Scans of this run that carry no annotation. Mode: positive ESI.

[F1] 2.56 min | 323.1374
323.1367 100
321.1276 15
137.0359 13
307.1411 12
107.0574 11
141.0472 11
159.0579 11
131.0607 11
105.0428 10
135.0197 10
185.0795 10
143.0610 10
119.0586 9
161.0743 9
305.1235 9
147.0580 9
135.0551 9
120.0558 8
259.1200 8
133.0767 8
175.0892 7
121.0777 7
145.0780 7
192.0826 7
121.0380 7
165.0673 7
157.0759 7
187.0938 7
190.1045 7
173.0734 7
239.0420 6
171.0618 6
171.0946 6
263.1092 6
161.1095 6
173.1120 6

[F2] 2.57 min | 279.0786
124.0615 100
108.0169 60
204.0259 54
155.9894 45
186.0140 29
92.0199 26
213.0969 20
279.0779 12
122.0456 8
95.0312 6
125.0637 5
110.0323 4
125.0471 4
123.0525 3
205.0294 3
109.0197 3
93.0255 3
214.0986 3
65.0049 2
107.0314 2
156.9922 2

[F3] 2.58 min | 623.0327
623.0313 100
540.0045 89
477.9866 32
558.0154 31
475.9899 19
393.9637 19
455.9829 16
413.9700 13
415.9671 13
331.9433 11
541.0072 10
351.9516 7
289.9314 6
457.9772 4
290.9151 4
269.9227 4
559.0173 4
311.9383 4
125.9652 4

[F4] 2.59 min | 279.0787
124.0613 100
108.0169 67
204.0260 56
155.9892 45
92.0199 28
186.0137 27
213.0967 23
279.0785 11
122.0456 9
125.0631 7
95.0306 6
109.0207 4
123.0527 4
93.0260 4
110.0331 4
156.9926 3
65.0050 3
214.1007 3
205.0284 2
206.0237 2

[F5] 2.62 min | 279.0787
124.0614 100
108.0168 63
204.0260 50
155.9893 40
92.0196 29
186.0139 27
213.0963 18
279.0789 11
122.0454 8
125.0647 7
95.0308 6
109.0206 4
93.0260 4
110.0325 4
125.0456 3
205.0278 3
123.0530 3
65.0051 3
156.9919 3
107.0324 2
214.0995 2

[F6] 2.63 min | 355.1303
139.0149 100
95.0206 64
163.0543 27
145.0421 18
353.1476 17
121.0391 12
121.0028 12
135.0553 10
181.0666 8
225.1473 8
109.0369 7
96.0227 6
271.0352 6
140.0193 6
145.0773 6
243.1588 5
271.1566 5
131.0586 5
171.0961 4
109.0743 4
91.0248 4
165.0688 4
159.0573 4
77.0064 4
157.0777 4
119.0600 4
169.0831 4
187.0932 4
161.0747 4
159.0964 4
187.1272 4
185.0774 3
83.0187 3
147.0591 3
123.0179 3
171.0568 3

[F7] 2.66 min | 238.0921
121.0027 100
121.0388 19
163.0526 18
107.0578 14
135.0560 13
91.0253 10
105.0408 8
107.0225 6
145.0423 6
117.0419 6
119.0605 5
122.0074 5
111.0157 4
83.0187 3
93.0420 3
79.0226 3
145.0784 3
115.0290 3
192.0837 3
135.0192 3
103.0255 3
164.0566 3
175.0917 2

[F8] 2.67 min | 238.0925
121.0028 100
163.0538 25
121.0384 18
107.0578 16
91.0240 12
135.0554 11
119.0592 7
93.0037 7
105.0418 7
145.0428 7
107.0212 6
93.0409 6
111.0168 6
122.0060 6
79.0228 5
95.0197 5
145.0773 4
115.0279 3
137.0371 3
131.0607 3
117.0431 3
133.0755 3
65.0049 3
121.0739 3
164.0593 2
161.0743 2
123.0083 2
129.0441 2
160.0957 2

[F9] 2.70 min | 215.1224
155.0842 100
215.1220 27
95.0574 26
99.0151 16
70.9792 15
142.0546 13
141.0471 13
85.0082 13
154.1000 12
109.0727 12
91.0247 11
128.0370 11
171.0989 10
145.0779 9
93.0400 8
119.0596 8
105.0436 7
117.0420 7
107.0575 6
71.0150 6
67.0211 6
137.0711 6
131.0631 5
81.0365 5
109.0382 5
129.0436 5
169.0782 5
170.0904 5
156.0750 4
113.0302 4
79.0220 4
135.0556 4
146.0373 4
185.0737 4
126.1003 4
157.0787 4

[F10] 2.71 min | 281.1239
281.1234 100
124.0615 14
145.0794 13
159.0953 12
131.0607 12
161.0753 12
135.0574 9
105.0420 9
279.1068 9
159.0594 8
204.0253 8
129.0450 8
117.0436 7
186.0138 7
123.0544 6
119.0600 6
91.0261 6
157.0782 6
177.0710 6
143.0627 6
175.0903 6
149.0730 6
155.9901 6
201.1080 6
108.0171 6
133.0783 6
173.0751 5
173.1123 5
121.0389 5
128.0372 5
107.0562 5
161.0379 5
93.0419 4
189.0716 4
149.0368 4
95.0197 4

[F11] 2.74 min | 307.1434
243.1236 100
187.0921 50
225.1116 47
197.1145 42
157.0798 37
307.1419 37
169.0807 32
215.1270 31
185.0763 30
145.0773 28
143.0616 26
173.0755 25
207.1001 25
233.1020 24
159.0944 24
227.1277 21
159.0588 21
192.0750 21
119.0589 19
183.0968 18
189.0718 18
226.1153 18
105.0414 17
215.0873 17
155.0638 16
171.0976 16
210.0869 16
131.0603 15
175.0927 15
199.0958 15
201.1107 15
147.0572 15
137.0349 14
305.1262 13
123.0559 13
171.0605 13

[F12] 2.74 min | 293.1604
293.1610 100
275.1493 17
107.0577 12
105.0425 8
119.0580 7
159.0944 6
145.0777 5
91.0241 5
291.1452 5
161.0750 5
185.0757 5
183.0992 5
157.0815 5
149.0695 4
171.0615 4
131.0618 4
133.0406 4
175.0597 4
95.0199 4
135.0577 4
171.0950 4
168.0722 3
173.0765 3
212.0968 3
291.1100 3
187.0583 3
227.1227 3
121.0404 3
147.0585 3
142.0537 3
123.0563 3
130.0523 3
173.0408 3
123.0166 3
159.0590 3
149.0356 2

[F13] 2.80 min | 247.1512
168.1172 100
186.1295 39
145.0769 39
105.0416 33
173.0762 21
157.0794 20
147.0943 20
131.0615 18
128.0370 17
159.0970 17
91.0247 17
129.0458 16
169.1191 16
185.1117 15
142.0556 15
119.0598 14
141.0446 14
143.0618 14
95.0560 14
95.0205 14
175.0897 14
130.0520 14
107.0571 13
158.0490 13
149.0744 13
163.0535 12
187.1274 12
132.0663 12
173.1087 11
93.0399 11
109.0366 11
155.0634 11
147.0584 10
144.0694 10
203.1335 9
209.1101 9

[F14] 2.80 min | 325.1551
325.1511 100
323.1362 71
119.0579 26
105.0404 24
143.0614 24
131.0609 23
171.0975 20
149.0733 19
107.0574 19
159.0956 19
145.0766 18
305.1259 18
135.0553 18
159.0585 18
161.0738 17
307.1414 17
163.0567 16
123.0550 16
147.0554 15
93.0398 15
133.0769 15
203.0882 15
109.0368 14
157.0806 14
91.0238 13
142.0548 12
175.0906 12
185.0750 12
147.0922 12
121.0385 11
99.0160 11
149.0400 11
81.0398 10
137.0361 10
323.0962 9
197.1116 9

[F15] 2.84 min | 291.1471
227.1270 100
291.1435 75
157.0805 64
159.0959 62
107.0580 58
169.0806 57
143.0611 51
119.0611 51
105.0421 50
131.0611 47
171.0951 47
185.1127 44
91.0250 41
245.1388 39
155.0637 36
272.1876 34
209.1141 34
199.1284 34
272.1493 31
145.0786 29
133.0411 29
95.0570 28
183.0966 27
187.0913 26
147.0564 26
170.0843 25
135.0556 22
173.0747 22
93.0403 22
147.0926 22
197.1150 22
161.0736 21
156.0710 21
158.0860 19
171.0615 19
173.1112 19

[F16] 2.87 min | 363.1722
281.1415 100
299.1531 49
201.0734 27
225.1106 23
224.1028 18
282.1449 18
327.1495 18
263.1284 17
239.0915 14
223.0953 12
209.0786 11
268.1332 10
253.1074 10
159.0584 9
239.1285 9
300.1563 8
253.1445 8
213.0744 8
161.0383 8
211.0940 7
185.0763 7
119.0591 7
197.0774 7
171.0604 6
187.0558 6
161.0741 5
195.0625 5
252.1000 5
221.0805 5
183.0608 5
219.0845 5
227.0909 5
145.0416 5
283.1527 4
264.1335 4
147.0576 4

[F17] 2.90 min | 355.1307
139.0149 100
95.0201 50
121.0383 35
121.0023 26
163.0547 14
353.1845 13
181.0663 10
135.0561 9
353.1511 9
140.0180 6
105.0414 6
93.0404 5
111.0179 5
145.0411 4
147.0549 4
119.0598 4
131.0603 4
145.0770 3
149.0744 3
109.0357 3
171.0967 3
157.0274 3
217.1051 3
169.0763 3
107.0212 3
157.0778 3
107.0579 3
91.0247 3
173.0758 2
96.0217 2
199.0926 2
153.0692 2
103.0243 2
147.0964 2
122.0434 2
133.0776 2

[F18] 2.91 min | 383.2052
381.1799 100
115.0243 27
381.1452 26
145.0778 24
169.0786 23
131.0605 23
109.0363 21
147.0585 21
85.0077 20
265.1461 20
199.0932 19
159.0943 19
119.0586 18
105.0410 18
149.0728 18
171.0959 17
157.0791 17
151.0540 17
189.1060 17
173.0760 16
123.0539 16
253.1450 15
141.0670 15
121.0397 15
243.1219 14
365.1851 13
301.1693 13
199.1293 13
241.1408 12
143.0628 12
191.0872 12
127.0486 12
107.0585 12
201.1099 12
161.0373 11
231.1236 11

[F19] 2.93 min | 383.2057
381.1808 100
283.1575 29
119.0591 28
157.0795 27
243.1200 26
145.0788 26
169.0799 25
225.1098 25
281.1412 24
105.0413 24
115.0248 24
189.1088 24
171.0973 23
213.1108 22
299.1519 21
159.0949 21
147.0567 20
159.0580 19
131.0616 18
317.1627 18
161.0752 18
187.0914 18
197.1142 17
301.1687 17
165.0681 17
127.0496 17
123.0563 16
151.0540 16
231.1221 16
107.0578 16
265.1451 16
195.0967 15
133.0783 15
173.0723 15
181.0790 15
241.1441 15

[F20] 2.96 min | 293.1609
293.1604 100
157.0785 29
143.0627 28
145.0801 26
291.1461 25
105.0420 24
185.0766 24
159.0941 21
227.1264 20
129.0427 19
171.0960 18
91.0241 16
119.0594 16
133.0400 16
121.0764 16
109.0369 15
161.0734 15
107.0215 15
131.0602 15
107.0575 14
93.0416 13
159.0616 13
147.0916 13
173.0773 13
147.0582 12
97.0350 12
167.0648 12
203.0881 12
199.1298 12
190.1069 12
291.1089 11
123.0179 11
175.0913 11
181.0813 11
144.0656 10
95.0220 10

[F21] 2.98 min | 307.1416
307.1412 100
241.1091 48
159.0953 31
289.1298 27
157.0801 23
145.0775 23
171.0961 21
305.1246 20
119.0589 19
173.1106 16
136.0166 16
169.0789 15
173.0765 15
187.0907 15
159.0575 14
245.1387 13
145.0411 13
212.0661 13
147.0941 13
173.0394 13
187.0523 12
155.0621 12
105.0427 12
131.0613 12
175.0546 12
185.0773 12
176.0497 12
107.0587 11
213.1303 11
242.1086 11
215.1266 11
133.0754 10
197.1156 10
226.0795 10
227.1261 10
143.0619 10

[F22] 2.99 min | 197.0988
105.0423 100
133.0769 56
91.0246 47
107.0578 46
179.0852 18
81.0377 17
118.0512 15
103.0253 14
106.0467 13
135.0562 12
161.0725 12
121.0402 11
129.0427 10
143.0627 10
95.0560 9
153.0447 9
165.0482 8
121.0744 8
135.0916 8
109.0742 8
109.0387 7
117.0428 7
141.0430 7
93.0400 6
131.0589 6
149.0439 6
146.0491 6
131.0246 6
167.0617 6
177.0347 6

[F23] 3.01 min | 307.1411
287.1714 100
307.1410 83
213.1300 49
305.1825 43
305.1254 34
157.0774 32
159.0949 25
227.1271 25
286.1690 24
145.0770 24
289.1296 20
135.0567 18
173.0750 18
245.1399 17
159.0603 17
119.0598 16
143.0625 16
212.1263 16
147.0936 15
288.1725 15
171.0934 14
187.0939 14
105.0431 14
183.0970 14
175.0917 14
155.0641 13
185.0758 13
199.1291 13
185.1088 13
169.0810 12
277.1512 12
163.0553 12
171.0593 11
123.0543 11
149.0732 10
203.0892 10

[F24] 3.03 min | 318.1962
318.1961 100
300.1847 26
301.1879 6
198.1094 4
199.1172 3
287.1776 1
285.1621 1
216.1216 1
272.1501 1
159.0953 1
302.1907 1
225.1112 1
95.0567 1
270.1910 1
252.1819 1
316.1779 1
217.1295 1
155.0640 1
157.0774 1
119.0594 1
105.0433 1
183.0970 1
211.0952 1

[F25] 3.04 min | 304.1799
286.1682 100
304.1794 19
287.1716 17
184.0937 5
185.1001 4
271.1426 2
240.1600 2

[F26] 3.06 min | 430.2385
216.1063 100
159.0436 35
123.0912 15
217.1094 15
115.0127 10
430.2375 8
99.0153 6
242.1236 6
102.0633 6
160.0471 3
81.0389 3
84.0499 3
176.0711 3
95.0568 2

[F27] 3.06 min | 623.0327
623.0323 100
540.0033 84
477.9846 30
558.0154 28
475.9897 20
393.9632 18
455.9822 16
413.9707 11
415.9677 10
331.9436 10
541.0067 9
351.9528 7
457.9799 6
289.9314 5
373.9567 4
353.9484 4
559.0203 4
290.9153 4

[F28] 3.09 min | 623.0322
623.0320 100
540.0040 86
477.9850 32
558.0159 29
475.9888 21
455.9829 17
393.9643 16
415.9680 11
413.9704 10
331.9435 10
541.0079 8
351.9509 7
457.9803 5
289.9309 5
290.9152 4
373.9583 4

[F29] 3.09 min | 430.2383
216.1055 100
159.0431 31
217.1085 16
123.0913 14
430.2384 11
115.0149 11
315.1456 8
99.0147 8
242.1258 6
176.0715 6
387.1691 6
159.0943 6
109.0374 5
102.0627 5
107.0581 5
427.2168 5
133.0770 5
428.2219 5
91.0240 4
105.0418 4
151.0510 4
167.0852 4
135.0564 4
95.0562 4
137.0727 4
119.0607 4
85.0071 4
157.0804 4
121.0754 4
131.0597 4
143.0619 4
297.1324 3
165.0703 3
211.0971 3
146.0410 3
161.0742 3

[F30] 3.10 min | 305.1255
210.1314 100
182.1347 66
241.1425 53
85.0085 50
121.0755 47
139.0878 43
147.0934 39
119.0592 36
93.0403 32
81.0384 31
105.0420 30
171.0956 28
95.0558 27
192.1195 23
303.1813 22
223.1312 21
133.0761 20
305.1271 20
145.0779 20
157.0791 20
197.1120 20
97.0363 19
149.0736 19
131.0614 18
175.0910 18
107.0584 17
183.0989 17
129.0440 17
199.1296 16
243.1229 16
187.0934 15
143.0624 14
79.0227 14
201.1086 14
91.0252 13
181.0798 13

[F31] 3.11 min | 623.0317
623.0316 100
540.0043 86
477.9850 34
558.0158 27
475.9900 18
393.9625 18
455.9823 16
413.9707 11
415.9672 11
331.9436 8
541.0044 8
351.9527 7
457.9788 6
290.9151 5
289.9323 4
395.9601 4
478.9859 4

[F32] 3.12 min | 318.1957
300.1847 100
301.1881 18
318.1958 18
198.1105 3
199.1171 2
302.1908 2

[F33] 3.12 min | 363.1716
363.1714 100
281.1407 82
299.1536 77
159.0949 63
255.1593 56
283.1564 54
301.0580 53
183.0972 51
257.1756 49
197.1141 49
107.0578 48
147.0573 46
301.1695 46
161.0374 45
135.0556 44
161.0741 42
279.1250 41
253.1426 41
167.0862 40
119.0602 38
327.1506 38
235.1337 37
133.0779 36
185.0772 36
345.1659 36
131.0620 35
165.0722 35
105.0416 35
271.1579 34
361.1552 34
157.0801 34
149.0732 33
159.0569 33
257.1388 32
347.1791 32
145.0783 32

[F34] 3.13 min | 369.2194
367.1652 100
369.2170 99
367.1995 95
159.0951 66
145.0770 55
133.0771 45
131.0598 42
287.1878 39
121.0755 39
285.1743 37
147.0947 36
243.1609 35
119.0594 33
303.1834 33
175.0930 33
331.1805 31
105.0413 30
157.0803 30
225.1468 30
173.1130 30
199.1310 30
143.0625 29
107.0580 28
161.0747 28
197.1158 28
163.0903 27
267.1616 27
173.0761 27
227.1284 25
275.1890 24
93.0411 24
245.1382 23
257.1738 23
305.2003 23
121.0389 22
189.1093 22

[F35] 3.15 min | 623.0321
623.0313 100
540.0038 95
477.9854 36
558.0155 28
393.9648 21
455.9825 18
475.9898 18
415.9666 12
413.9718 11
541.0056 10
331.9444 9
351.9530 7
457.9808 5
289.9307 5
353.9467 4
395.9619 4

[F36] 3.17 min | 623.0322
623.0320 100
540.0043 96
477.9856 35
558.0152 32
393.9644 19
475.9898 18
455.9829 17
413.9709 12
415.9671 12
541.0068 11
331.9446 10
351.9521 7
289.9317 6
457.9774 4
333.9396 4
478.9814 4
290.9150 4
373.9560 4

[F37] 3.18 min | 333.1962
147.0572 100
161.0742 69
211.1310 65
131.0600 59
209.1147 57
185.1140 56
169.0815 52
119.0594 52
147.0944 52
159.0949 51
145.0779 51
211.0947 49
133.0767 47
267.1616 47
107.0584 45
171.0965 43
173.0762 42
157.0791 41
183.0963 40
173.1123 39
199.0937 38
187.0905 38
143.0625 38
121.0755 35
227.1260 35
203.0885 35
105.0425 33
159.0593 32
155.0636 32
109.0735 32
287.1880 30
163.0561 30
195.0996 30
187.1287 30
269.1767 30
331.1446 28

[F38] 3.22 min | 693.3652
329.1653 100
347.1767 65
283.1576 65
311.1540 48
330.1687 23
348.1794 16
284.1609 13
312.1577 12
265.1462 7
283.1229 5
349.1880 5
331.1727 3
203.0895 3
345.1596 3

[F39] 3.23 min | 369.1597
367.2032 100
369.1602 85
331.1811 51
133.0774 41
119.0592 39
145.0781 38
107.0580 36
147.0581 33
187.0916 33
159.0967 31
367.1651 30
285.1716 29
243.1584 29
197.1137 29
157.0805 28
303.1870 27
131.0615 27
189.1080 26
147.0928 26
105.0425 26
225.1472 25
227.1273 23
171.0965 23
149.0732 23
183.0969 23
133.0403 23
245.1358 23
289.1665 22
153.0685 22
173.1125 22
209.1161 22
135.0563 21
95.0561 21
267.1598 21
199.0954 21
199.1309 20

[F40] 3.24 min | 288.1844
288.1839 100
186.1088 10
187.1168 6
105.0421 2
171.0943 1
159.0952 1
273.1578 1
200.1263 1
145.0782 1
161.0383 1
133.0773 1
169.0806 1
172.0911 1
228.1576 1
185.1129 1
95.0556 1
119.0595 1
155.0625 1
157.0800 1
135.0569 1
143.0617 1
225.1110 1
159.0588 1
158.0768 1
109.0731 1
142.0511 1
131.0608 1
187.0555 1
91.0231 1
199.1279 1
174.1070 1
129.0455 1
161.0744 1
225.1481 1
197.0801 1
173.1118 1

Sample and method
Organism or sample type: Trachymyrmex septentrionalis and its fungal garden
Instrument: impact HD
Material: fungus garden
Extract: dichloromethane:methanol 2:1
Latitude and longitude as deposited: 34.93 N, 79.36 W
Project: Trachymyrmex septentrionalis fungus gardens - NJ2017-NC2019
